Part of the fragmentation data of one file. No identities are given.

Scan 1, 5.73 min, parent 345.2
strong (>30%): 271.1 345.2
medium (5-30%): 54.0 55.1 57.5 119.5 123.8 152.1 210.2 215.1 335.9

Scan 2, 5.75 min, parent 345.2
strong (>30%): 345.2
medium (5-30%): 64.9 71.6 77.1 97.5 173.0 207.3 216.5 231.1 259.1 304.2 345.1

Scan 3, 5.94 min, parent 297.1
strong (>30%): 59.3 60.7 72.9 74.8 147.2 158.4 162.5 180.5

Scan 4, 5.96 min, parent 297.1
strong (>30%): 55.2 72.4 75.6 81.5 87.7 91.4 99.9 221.1 258.5
